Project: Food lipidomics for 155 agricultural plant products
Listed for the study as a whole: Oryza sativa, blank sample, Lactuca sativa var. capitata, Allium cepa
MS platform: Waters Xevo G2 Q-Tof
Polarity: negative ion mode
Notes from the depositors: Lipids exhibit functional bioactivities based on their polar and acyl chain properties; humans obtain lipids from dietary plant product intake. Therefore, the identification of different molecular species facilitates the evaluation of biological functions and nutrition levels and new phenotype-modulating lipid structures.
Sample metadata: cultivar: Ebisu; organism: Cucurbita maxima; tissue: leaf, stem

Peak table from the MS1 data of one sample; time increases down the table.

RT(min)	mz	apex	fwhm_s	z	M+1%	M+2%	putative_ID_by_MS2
5.65	840.592	1.5e3	10	-	-	-
5.65	884.664	1.1e3	10	-	-	-
5.69	764.646	1.6e3	7	-	-	-
5.69	109.040	1.1e3	13	-	-	-
5.72	559.474	1.7e3	8	-	-	-
5.74	824.617	1.8e4	7	1	53	14	PE 42:3, C47H88NO8P [M-H]-
5.74	916.707	8.7e3	6	1	51	-
5.74	870.700	3.7e3	4	-	-	-
5.74	933.702	2.7e3	7	1	55	-
5.74	871.714	1.6e3	10	-	-	-
5.75	423.422	6.2e3	6	1	36	-
5.75	906.682	6.0e3	6	1	61	48
5.75	968.675	1.9e3	4	-	-	-
5.77	909.670	1.1e3	6	-	-	-
5.77	981.712	1.1e3	6	1	45	-
5.78	812.615	2.4e3	5	1	48	-
5.78	922.589	9.1e2	7	-	-	-
5.80	495.478	7.4e3	6	1	41	-
5.81	882.655	1.6e3	4	-	-	-
5.83	1079.742	4.0e3	4	1	56	19
5.84	718.612	2.5e3	5	1	37	-
5.84	698.626	1.6e3	3	-	-	-
5.84	745.628	2.0e3	3	-	-	-
5.85	682.633	1.8e3	3	1	43	-
5.85	720.606	1.2e3	2	-	-	-
5.86	900.715	2.4e3	4	-	-	-
5.86	746.633	1.1e3	4	1	35	-
5.86	857.651	4.9e3	4	1	63	-
5.86	728.635	3.9e3	7	1	38	15
5.86	800.618	9.9e2	7	-	-	-
5.86	937.524	9.0e2	6	-	-	-
5.87	1029.734	1.5e3	6	-	-	-
5.87	901.711	1.2e3	3	-	-	-
5.87	896.640	1.0e3	10	-	-	-
5.87	823.629	1.0e3	8	-	-	-
5.89	890.686	1.4e3	5	1	42	-
5.89	780.606	1.2e3	7	1	67	-
5.90	888.666	1.5e3	6	-	-	-
5.90	749.650	1.2e3	5	-	-	-
5.90	666.638	9.0e2	3	-	-	-
